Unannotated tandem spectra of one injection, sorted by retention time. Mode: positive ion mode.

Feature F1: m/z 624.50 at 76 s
(158.9653, 220)
(216.9234, 584)
(218.9212, 241)
(226.9523, 1000)
(232.8981, 133)
(242.9263, 98)
(342.8712, 116)
(352.8994, 242)
(354.8996, 85)
(362.9281, 142)
(400.8279, 110)
(402.8257, 119)
(410.8572, 201)
(412.8550, 138)
(420.8862, 206)
(422.8839, 86)
(430.9152, 97)
(468.8166, 82)
(478.8433, 128)
(480.8433, 89)
(488.8755, 132)
(614.8166, 107)

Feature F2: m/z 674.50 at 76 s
(158.9647, 173)
(216.9230, 603)
(218.9203, 243)
(226.9518, 1000)
(232.8970, 132)
(242.9261, 112)
(342.8690, 154)
(352.8982, 244)
(362.9271, 110)
(400.8266, 189)
(402.8258, 185)
(410.8566, 312)
(412.8543, 228)
(420.8852, 341)
(422.8831, 115)
(536.8010, 147)
(538.7992, 157)
(546.8302, 182)
(548.8264, 138)
(556.8600, 148)
(664.7433, 116)
(672.7757, 131)

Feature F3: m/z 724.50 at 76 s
(158.9655, 181)
(216.9238, 577)
(218.9209, 211)
(226.9533, 1000)
(232.8984, 140)
(242.9274, 140)
(342.8712, 156)
(352.9010, 199)
(400.8306, 210)
(402.8279, 191)
(410.8594, 274)
(412.8554, 157)
(420.8886, 158)
(468.8183, 129)
(478.8475, 142)
(538.8002, 127)
(546.8353, 129)
(596.7579, 169)
(604.7916, 179)
(606.7921, 183)
(614.8189, 176)
(722.7059, 150)

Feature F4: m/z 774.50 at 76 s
(158.9652, 181)
(216.9237, 483)
(218.9216, 161)
(226.9532, 1000)
(232.8985, 141)
(242.9265, 143)
(352.8999, 229)
(362.9294, 158)
(400.8299, 151)
(402.8242, 146)
(410.8582, 227)
(412.8553, 128)
(420.8874, 231)
(430.9142, 134)
(488.8736, 130)
(614.8203, 138)
(624.8490, 155)
(654.7220, 136)
(662.7484, 128)
(664.7484, 153)
(750.7977, 191)
(752.7892, 148)

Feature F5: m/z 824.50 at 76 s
(158.9645, 202)
(216.9228, 423)
(218.9209, 163)
(226.9525, 1000)
(232.8976, 120)
(242.9263, 145)
(352.8971, 178)
(402.8246, 125)
(410.8567, 204)
(412.8535, 159)
(420.8868, 214)
(538.8002, 124)
(664.7427, 152)
(672.7759, 168)
(674.7698, 165)
(682.8060, 163)
(684.8024, 125)
(800.7133, 176)
(802.7186, 137)
(808.7543, 211)
(810.7452, 216)
(818.7800, 134)

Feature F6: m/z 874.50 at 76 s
(158.9630, 192)
(216.9224, 350)
(218.9199, 122)
(226.9501, 1000)
(232.8956, 112)
(242.9245, 161)
(352.8953, 116)
(402.8253, 122)
(410.8556, 138)
(420.8842, 118)
(730.7230, 111)
(732.7296, 131)
(740.7559, 129)
(742.7515, 130)
(856.6820, 158)
(858.6819, 204)
(860.6699, 144)
(862.6616, 122)
(864.6678, 123)
(866.6946, 167)
(868.7034, 214)
(872.7034, 141)

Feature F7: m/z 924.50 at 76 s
(158.9629, 223)
(216.9226, 380)
(218.9191, 119)
(226.9507, 1000)
(232.8960, 152)
(242.9254, 185)
(352.8950, 94)
(664.7416, 102)
(780.6566, 120)
(790.6841, 140)
(798.7228, 96)
(800.7220, 107)
(902.6779, 139)
(904.6187, 102)
(906.6331, 215)
(908.6086, 156)
(910.6692, 99)
(914.6555, 125)
(916.6368, 195)
(918.6337, 191)
(920.6342, 96)
(922.6445, 96)

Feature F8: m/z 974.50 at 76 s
(158.9645, 161)
(216.9232, 296)
(218.9207, 96)
(226.9526, 1000)
(232.8973, 116)
(242.9270, 195)
(858.6768, 90)
(952.6473, 117)
(954.6406, 237)
(955.6372, 149)
(958.6323, 97)
(959.6600, 99)
(960.6452, 118)
(962.6409, 156)
(964.6360, 178)
(965.6588, 160)
(966.5680, 86)
(966.6566, 85)
(968.5959, 106)
(969.6520, 86)
(970.6841, 88)
(972.6296, 113)

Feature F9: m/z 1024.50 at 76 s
(158.9653, 203)
(216.9246, 328)
(218.9209, 116)
(226.9533, 1000)
(232.8981, 129)
(242.9280, 221)
(1002.6696, 270)
(1004.6652, 273)
(1006.6555, 225)
(1008.6370, 227)
(1010.6298, 215)
(1011.6113, 123)
(1012.6546, 139)
(1014.5437, 109)
(1014.6914, 125)
(1015.6410, 160)
(1016.6066, 166)
(1017.6169, 142)
(1018.6411, 196)
(1019.6220, 143)
(1020.6369, 168)
(1022.6133, 206)

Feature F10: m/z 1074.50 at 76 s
(158.9650, 194)
(216.9235, 317)
(226.9521, 1000)
(242.9259, 211)
(1050.5961, 212)
(1051.6064, 203)
(1052.6130, 267)
(1053.6112, 301)
(1054.5994, 323)
(1056.6124, 288)
(1057.6229, 189)
(1058.5988, 264)
(1060.6088, 297)
(1062.6327, 283)
(1063.5981, 189)
(1064.6199, 271)
(1066.6199, 231)
(1067.6396, 167)
(1068.5939, 268)
(1070.6180, 244)
(1071.5956, 177)
(1072.6394, 278)

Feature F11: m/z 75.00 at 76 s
(51.0222, 18)
(52.0254, 12)
(53.0019, 105)
(53.0158, 75)
(53.0363, 50)
(55.0543, 88)
(56.0494, 188)
(57.0241, 103)
(57.0530, 13)
(58.9947, 53)
(59.0479, 1000)
(60.0450, 67)
(61.0269, 252)
(63.0219, 82)
(64.0132, 88)
(65.0359, 213)
(66.0181, 42)
(67.0206, 70)
(68.0460, 14)
(69.0406, 142)
(70.0643, 43)
(72.0799, 166)

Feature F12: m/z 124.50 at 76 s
(55.0544, 72)
(56.0496, 148)
(59.0490, 148)
(64.0163, 324)
(65.0374, 57)
(67.0541, 64)
(68.9817, 80)
(70.0654, 312)
(72.0801, 58)
(73.0634, 38)
(77.0391, 59)
(79.0554, 71)
(80.9481, 1000)
(81.0306, 82)
(82.9456, 311)
(83.0477, 43)
(84.0809, 776)
(85.0851, 44)
(90.9769, 441)
(110.0112, 52)
(112.0090, 39)
(116.0712, 64)

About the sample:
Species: Homo sapiens
Mass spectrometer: TripleTOF 5600+
Study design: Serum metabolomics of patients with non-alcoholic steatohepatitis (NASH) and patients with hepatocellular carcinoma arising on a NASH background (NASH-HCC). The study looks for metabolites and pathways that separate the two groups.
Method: SWATH positive mode
Clinical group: NASH without carcinoma
Material: serum
Data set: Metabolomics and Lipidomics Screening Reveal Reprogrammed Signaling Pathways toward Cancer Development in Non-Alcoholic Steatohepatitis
